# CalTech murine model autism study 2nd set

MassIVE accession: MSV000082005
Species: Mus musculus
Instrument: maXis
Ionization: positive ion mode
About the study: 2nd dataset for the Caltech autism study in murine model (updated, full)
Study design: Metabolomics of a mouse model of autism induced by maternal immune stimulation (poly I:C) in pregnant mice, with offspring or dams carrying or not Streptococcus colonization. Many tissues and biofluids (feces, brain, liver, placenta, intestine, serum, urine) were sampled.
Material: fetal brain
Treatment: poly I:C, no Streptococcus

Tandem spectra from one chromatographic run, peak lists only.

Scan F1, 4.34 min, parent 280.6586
VERY STRONG, >50%: [184.074]
STRONG, 15-50%: [172.951	136.935	216.979	125.000	228.982	167.031	257.004	167.044	168.040	240.103	158.041	95.081	254.994	104.101	190.965	154.947	272.159]
MEDIUM, 4-15%: [163.015	180.956	259.099	265.013	157.105	199.974	141.093	79.056	155.107	227.053]

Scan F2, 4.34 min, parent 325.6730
VERY STRONG, >50%: [184.074	290.161	281.151	172.957	112.995	154.941	290.112]
STRONG, 15-50%: [136.933	244.993	162.949	169.049	185.070	280.861	137.132	163.015	258.042	81.069	86.098	98.107	124.998	241.100	243.018	245.048	240.101	244.923	316.970	160.087	263.013]

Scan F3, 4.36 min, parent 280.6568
VERY STRONG, >50%: [136.931	184.074	131.002	228.982	172.954	273.030	245.228	216.981]
STRONG, 15-50%: [160.926	184.846	257.035	225.043	225.114	138.930	158.044	162.941	271.127	259.047	255.965	95.085	97.100	149.134	279.086	179.171	130.973	181.074	199.978	111.121]

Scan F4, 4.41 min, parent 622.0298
VERY STRONG, >50%: [622.027]
MEDIUM, 4-15%: [619.369	540.015	413.985	184.075	393.974	527.760	287.950	365.305	477.996	331.210	243.945]
WEAK, <4%: [274.900	272.259	349.963	438.220	441.257	453.729	416.003	558.004	620.368	372.923	147.014	599.195	95.090	223.936	519.476	533.137]

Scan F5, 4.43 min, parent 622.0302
VERY STRONG, >50%: [622.029]
MEDIUM, 4-15%: [558.013	289.948	477.989	245.935	476.009	540.000	619.383	331.952	251.942	456.168	316.075	433.993	248.914	388.255	563.001	305.959	468.862	184.081	530.550	227.929	263.940	352.300	456.851	620.369	291.943	282.953	448.264]

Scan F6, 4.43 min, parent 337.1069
VERY STRONG, >50%: [337.104]
STRONG, 15-50%: [281.250]
MEDIUM, 4-15%: [219.212	184.081	169.088	335.129	164.120	213.192	301.259	289.147	199.147	136.932	280.991	320.149	222.818	308.037	335.242	186.017	203.134	186.927	221.118	139.999	332.065	285.222	302.824	215.060]

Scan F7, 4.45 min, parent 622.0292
VERY STRONG, >50%: [622.028]
MEDIUM, 4-15%: [539.978	540.014	475.989	420.211	287.955	620.367	415.970	173.085	620.405	391.986	619.376	99.042	183.105	331.880	521.493	361.936	466.237	393.976	413.988	188.073	294.149	328.086	394.986	514.233]
WEAK, <4%: [477.996	540.081	185.915]

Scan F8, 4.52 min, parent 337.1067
VERY STRONG, >50%: [337.109]
MEDIUM, 4-15%: [335.194	187.064	157.107	327.773	270.057	172.946	221.110	174.028	203.071	209.249	320.237	245.033	318.927	331.156	163.008]
WEAK, <4%: [304.043]

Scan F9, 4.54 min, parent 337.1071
VERY STRONG, >50%: [337.104]
STRONG, 15-50%: [129.056	279.231]
MEDIUM, 4-15%: [251.929	308.382	206.022	231.049	263.240	100.995	233.078	259.726	121.100	203.156	205.043	307.094	245.952	161.091	244.919	195.138	156.080	173.131	319.022	218.988	250.877	281.245	299.201	319.198	335.204]

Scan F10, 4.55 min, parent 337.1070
VERY STRONG, >50%: [337.107]
STRONG, 15-50%: [279.236	279.191	319.021]
MEDIUM, 4-15%: [275.308	280.236	96.089	205.095	119.076	261.218	95.074	153.056	195.093	261.142	123.115	249.182	163.074	218.919	225.030	278.292	160.093	179.143	181.121	167.113	199.167	335.125	201.013	205.034]

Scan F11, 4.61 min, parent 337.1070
VERY STRONG, >50%: [337.104]
STRONG, 15-50%: [173.145]
MEDIUM, 4-15%: [196.926	84.940	149.135	222.988	165.039	311.056	314.179	209.009	232.971	187.116	295.232	235.897	280.239	335.092	316.121	89.062	243.208	299.096	190.923	225.005	231.093	262.228	317.255	324.965	136.928	291.982]

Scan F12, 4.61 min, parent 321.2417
VERY STRONG, >50%: [321.238]
STRONG, 15-50%: [154.945	319.232]
MEDIUM, 4-15%: [209.052	129.089	221.027	303.234	278.983	277.183	247.001	256.158	246.221	221.118	225.195	278.245	221.158	268.271	114.104	299.167	196.016	257.995	308.034	139.023	202.947	257.013	268.110	245.996	127.039]

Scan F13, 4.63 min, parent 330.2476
VERY STRONG, >50%: [330.249]
STRONG, 15-50%: [226.251]
MEDIUM, 4-15%: [149.059	134.026	116.068	313.221	95.082	91.054	124.009	176.047	279.234	156.979	241.194	87.025	125.134	159.012	168.064	175.015	87.091	183.132	250.261	177.165	238.929	295.225	207.204	167.023	81.070	237.994]

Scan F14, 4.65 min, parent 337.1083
VERY STRONG, >50%: [337.104]
STRONG, 15-50%: [195.118	335.228	335.122	193.090]
MEDIUM, 4-15%: [167.106	319.202	193.943	240.989	173.130	206.938	216.143	281.255	91.055	155.002	237.025	323.223	164.075	313.197	320.094	295.019	231.078	218.002	280.234	313.010	99.979	179.036]

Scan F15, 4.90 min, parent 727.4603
VERY STRONG, >50%: [727.461]
WEAK, <4%: [184.075	641.348	724.515	199.100	463.245	642.355	639.277	331.188	723.518	231.119	248.211	674.643	89.062	257.142	724.336	197.058	316.107	186.085	291.238	479.240	709.396	375.206	155.118	247.203	469.722	725.503	725.550]

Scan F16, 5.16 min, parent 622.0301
VERY STRONG, >50%: [622.030]
MEDIUM, 4-15%: [540.004	537.292	558.022	519.149	184.083	393.971	274.094	620.361	351.968	619.360	341.226	537.115	455.974	461.393	169.030	321.078	408.999	267.941	477.994	577.501	600.785	342.329	461.272]
WEAK, <4%: [322.038	277.003	283.024	455.190]

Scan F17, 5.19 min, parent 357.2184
VERY STRONG, >50%: [321.241	357.218]
STRONG, 15-50%: [355.278	229.210	355.226	322.234	143.091]
MEDIUM, 4-15%: [188.061	211.994	163.071	171.001	256.212	337.298	151.119	303.152	293.138	308.980	142.073	118.078	95.084	213.162	174.990	325.326	355.158	142.029	190.018	228.893	262.887]

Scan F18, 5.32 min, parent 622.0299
VERY STRONG, >50%: [622.033]
MEDIUM, 4-15%: [475.994	269.942	415.974	601.317	208.965	310.010	184.064	481.347	311.950	186.084]
WEAK, <4%: [195.103	268.124	558.006	374.227	398.107	577.823	493.172	252.935	541.005	551.380	486.916	540.006	105.072	101.024	349.048	438.919	182.974]

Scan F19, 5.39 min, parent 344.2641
VERY STRONG, >50%: [283.267	344.262	342.338]
STRONG, 15-50%: [298.255	342.204	284.276	240.272	196.006	85.065]
MEDIUM, 4-15%: [207.099	195.965	149.017	327.231	273.138	274.000	291.977	211.048	325.043	119.089	311.022	305.107	309.986	87.021	293.974	338.990	312.984	320.914	197.122]

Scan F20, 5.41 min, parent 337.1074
VERY STRONG, >50%: [337.108]
MEDIUM, 4-15%: [272.081	238.875	335.194	137.130	252.942	187.062	240.209	250.990	169.021	133.098	241.190	319.287	247.166	97.103	225.114	308.155	312.973	81.069	335.224	263.238	325.200	279.192	167.148	221.033]

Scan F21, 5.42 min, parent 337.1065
VERY STRONG, >50%: [337.105]
STRONG, 15-50%: [335.223]
MEDIUM, 4-15%: [300.283	195.067	277.204	302.120	326.847	274.986	197.188	306.245	153.069	214.049	83.073	163.144	208.970	307.350	205.113	251.109	301.097	185.067	165.134	319.204	109.103	186.908	304.306	318.283	182.164	208.067]

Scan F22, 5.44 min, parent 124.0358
VERY STRONG, >50%: [80.055]
STRONG, 15-50%: [78.031	106.032	84.959	102.969]

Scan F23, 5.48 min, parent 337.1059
VERY STRONG, >50%: [337.104]
MEDIUM, 4-15%: [220.976	318.129	297.016	226.868	295.679	139.039	222.926	294.002	313.013	255.179	281.944	330.063	178.918	319.252	322.273	330.100	172.123	172.943	296.251	131.001	255.211	290.001	335.216	263.980	293.154	111.116	119.086]

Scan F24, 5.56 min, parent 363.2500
VERY STRONG, >50%: [363.251]
STRONG, 15-50%: [289.100]
MEDIUM, 4-15%: [171.925	230.968	300.742	301.151	114.038	124.083	119.086	212.151	307.264	197.182	305.176	195.112	301.302	293.253	343.208	238.806	252.054	252.179	318.943	147.976]

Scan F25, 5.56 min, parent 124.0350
VERY STRONG, >50%: [124.038	80.051	96.043	113.024]
STRONG, 15-50%: [109.016	83.054	106.025]

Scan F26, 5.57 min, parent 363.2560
VERY STRONG, >50%: [363.252]
STRONG, 15-50%: [297.951]
MEDIUM, 4-15%: [259.002	337.910	361.173	319.095	112.930	253.056	185.019	349.003	133.062	335.001	239.999	361.281	339.220	181.161	274.892	177.007]
WEAK, <4%: [265.147	255.999]

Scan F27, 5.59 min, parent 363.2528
VERY STRONG, >50%: [363.252]
MEDIUM, 4-15%: [201.166	291.198	203.945	168.979	185.018	238.990	91.051	361.292	203.011	123.119	103.074	219.135	183.022	271.249	316.842	168.004	339.071	169.066	345.130	361.183	361.151	309.034	342.256	357.171]

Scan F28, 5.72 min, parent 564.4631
VERY STRONG, >50%: [564.464]
STRONG, 15-50%: [270.281	321.208]
MEDIUM, 4-15%: [478.330	526.341]
WEAK, <4%: [288.864	561.384	562.444	219.009	265.151	456.057	271.285	546.482	462.746	137.098	165.129	414.764	417.329	440.744	222.123	228.959	410.177	503.701	533.728	128.047	145.061	367.259	88.074]

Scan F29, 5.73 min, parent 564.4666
VERY STRONG, >50%: [564.462]
STRONG, 15-50%: [270.282]
MEDIUM, 4-15%: [321.214	546.466	481.762]
WEAK, <4%: [247.135	123.059	355.730	197.991	184.054	435.083	119.085	377.174	548.203	322.970	258.982	519.755	531.278	177.114	261.169	413.806	91.053	133.108	395.769	512.773	525.161	561.825	140.075]

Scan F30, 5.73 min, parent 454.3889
VERY STRONG, >50%: [454.390]
STRONG, 15-50%: [85.029]
MEDIUM, 4-15%: [343.199	452.300	160.009	169.028	361.208	343.230	452.331	279.244	441.734	286.130	372.683	368.262]
WEAK, <4%: [289.114	417.239	374.863	111.081	221.106	232.206	236.968	439.206	144.102	219.215	229.082	398.244	392.296	415.268]

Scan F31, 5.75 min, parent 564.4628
VERY STRONG, >50%: [564.462]
STRONG, 15-50%: [270.282]
MEDIUM, 4-15%: [321.203	547.463]
WEAK, <4%: [561.361	399.773	519.350	450.307	344.063	322.212	309.168	499.681	521.210	248.968	107.994	221.119	292.996	489.141	487.187	410.712	437.916	542.531	179.095	176.115	275.081	413.280	420.683	458.763]

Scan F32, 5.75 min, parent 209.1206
VERY STRONG, >50%: [209.118]
STRONG, 15-50%: [181.107	149.004	167.025	143.998	157.111	202.998]
MEDIUM, 4-15%: [145.100	185.032	201.143	102.973	172.102	200.105	141.044	95.049	120.984	167.084	119.000]
WEAK, <4%: [161.096]

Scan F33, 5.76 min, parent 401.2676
VERY STRONG, >50%: [401.268]
MEDIUM, 4-15%: [339.227	399.317	331.219	399.767]
WEAK, <4%: [357.230	119.050	361.209	314.210	181.017	349.222	318.113	193.180	399.374	121.066	398.755	149.015	192.145	243.086	171.121	351.772	381.763	209.116	259.167	139.002	374.098	195.066	353.379]

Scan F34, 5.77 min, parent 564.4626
VERY STRONG, >50%: [564.464]
STRONG, 15-50%: [270.282]
MEDIUM, 4-15%: [561.334	322.212]
WEAK, <4%: [203.113	242.223	321.204	478.316	537.503	279.079	422.271	265.928	480.724	266.300	371.240	562.298	538.199	509.820	268.271	438.945	503.609	523.485	132.982	209.087	298.275	395.025	133.063	287.981]

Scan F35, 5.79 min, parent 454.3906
VERY STRONG, >50%: [454.391]
STRONG, 15-50%: [85.029]
MEDIUM, 4-15%: [417.230	343.205	263.071	432.775	261.874	217.042	361.189	365.107	383.090	176.984	83.089	169.026	437.753	312.230	381.320	404.798	111.119	173.034	411.261]
WEAK, <4%: [339.656	145.108	368.786	184.028	311.172	321.207	341.308]

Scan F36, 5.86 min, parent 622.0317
VERY STRONG, >50%: [622.027]
MEDIUM, 4-15%: [619.361	540.005	558.004	245.936	559.316	587.295	477.987	513.939	415.972	186.971	287.944	248.918	295.241	590.956	458.697	459.817	480.734	572.427	495.168	539.881]
WEAK, <4%: [214.111	349.942	123.059	419.514	182.076	315.217	330.057]

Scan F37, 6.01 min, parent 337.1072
VERY STRONG, >50%: [337.107]
MEDIUM, 4-15%: [206.034	274.986	185.991	228.992	156.991	309.738	207.004	270.833	335.229	193.001	335.103	160.950	333.661]

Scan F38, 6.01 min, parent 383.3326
VERY STRONG, >50%: [383.333]
STRONG, 15-50%: [123.118	365.316	161.133	147.118	274.057]
MEDIUM, 4-15%: [365.344	149.133	157.010	214.168	184.077	227.195	87.043	116.069	203.966	135.118	200.121	253.206	331.218	351.251	339.187	199.157	245.050	238.977	257.071	336.681	364.318	335.676]

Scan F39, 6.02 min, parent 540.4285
VERY STRONG, >50%: [540.426]
STRONG, 15-50%: [270.282]
MEDIUM, 4-15%: [271.282	169.088	313.210	297.170]
WEAK, <4%: [403.758	472.797	515.024	331.213	506.385	506.660	225.012	104.113	537.226	388.763	432.031	502.000	507.501	511.768	458.775	516.236	538.306	250.000	371.064	371.754	372.159	406.011]

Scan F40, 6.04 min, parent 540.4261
VERY STRONG, >50%: [540.427]
STRONG, 15-50%: [270.279	169.086]
MEDIUM, 4-15%: [271.285	184.078	508.003	288.291	510.010	339.214	423.785	404.995	135.903	306.361	140.051	314.013	269.952	295.011	303.179	423.172	473.966	498.487	519.018	90.064	276.097	367.815	408.751	489.771	509.345]

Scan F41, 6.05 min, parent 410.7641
VERY STRONG, >50%: [343.193	410.767	361.200]
STRONG, 15-50%: [331.217	344.201	125.001	160.865	357.234	363.204	86.098	199.997	386.726	392.783]
MEDIUM, 4-15%: [163.012	302.043	232.954	195.072	343.160	346.117	155.002	350.229	373.244	385.205	302.880	314.163	363.793	133.082	180.930]

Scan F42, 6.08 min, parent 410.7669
VERY STRONG, >50%: [410.768	361.211]
STRONG, 15-50%: [343.199	344.202	169.028	396.717	345.206	392.314	329.804]
MEDIUM, 4-15%: [153.027	381.752	310.276	169.979	303.184	378.111	163.018	182.025	266.076	340.220	341.076	409.167	307.280	358.195	373.262	391.755	111.027	195.033	369.047]

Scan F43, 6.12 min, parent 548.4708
VERY STRONG, >50%: [548.469	219.176]
STRONG, 15-50%: [203.145]
MEDIUM, 4-15%: [270.285	540.381	119.084	500.392	514.041	421.787	504.362	108.016	495.244	526.998	545.349	399.779	220.186	310.837	475.241	262.849	337.793	378.706	416.255	457.966	526.516	167.020	240.238	163.115	412.695]

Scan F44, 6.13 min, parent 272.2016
VERY STRONG, >50%: [148.112	214.160]
STRONG, 15-50%: [149.114	270.309	132.083	146.095	134.100	170.096	236.987	247.977	133.086	213.156	200.150	254.197	120.043	197.190	251.045	258.118	220.965	215.091	151.099]

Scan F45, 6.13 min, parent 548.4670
VERY STRONG, >50%: [548.471]
STRONG, 15-50%: [219.176	270.279]
MEDIUM, 4-15%: [220.181	305.214	492.413	219.143	411.354	420.816	506.912	486.748	163.115	271.281	508.660	184.945	252.156	374.090	533.290	193.984	480.815	519.786	203.148	193.177	258.112	336.083	135.082	288.230	428.146]

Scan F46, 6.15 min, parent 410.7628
VERY STRONG, >50%: [343.197	361.212	410.761]
STRONG, 15-50%: [331.215	344.200	163.020	149.102	392.782	86.099	95.084	339.003	268.166	311.836	382.254	362.208	339.201]
MEDIUM, 4-15%: [181.007	284.253	381.760	253.104	255.107	372.893	381.223	409.222	230.107	365.165	157.018	185.068]

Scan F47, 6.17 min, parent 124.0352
VERY STRONG, >50%: [80.051	124.037	113.026	88.023]

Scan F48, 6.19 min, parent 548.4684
VERY STRONG, >50%: [548.469]
STRONG, 15-50%: [270.281	219.175]
MEDIUM, 4-15%: [271.286	220.180]
WEAK, <4%: [546.463	289.289	358.213	410.768	87.047	184.086	115.971	297.222	317.108	528.209	189.130	520.337	474.778	133.101	303.200	304.162	119.085	445.903	488.227	506.526	305.205	423.071	272.294]

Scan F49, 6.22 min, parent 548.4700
VERY STRONG, >50%: [548.471	219.175]
STRONG, 15-50%: [270.281	271.286]
MEDIUM, 4-15%: [220.176	203.139]
WEAK, <4%: [288.298	184.072	478.330	390.866	331.212	279.229	185.086	162.948	300.991	138.092	288.270	446.904	266.978	404.307	483.274	500.768	142.078	403.229	140.068	367.018	507.495	534.456]

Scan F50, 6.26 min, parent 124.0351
VERY STRONG, >50%: [123.056]
STRONG, 15-50%: [124.089]
MEDIUM, 4-15%: [124.060]
WEAK, <4%: [124.041]

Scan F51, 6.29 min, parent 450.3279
VERY STRONG, >50%: [450.325	138.023]
MEDIUM, 4-15%: [198.046	139.027	120.012	180.028	403.747]
WEAK, <4%: [386.755	409.781	200.043	206.974	336.688	81.073	372.709	448.310	263.166	403.424	420.502	433.366	140.008	404.258	404.758	316.990	400.288	409.703	419.781	434.286	101.059]
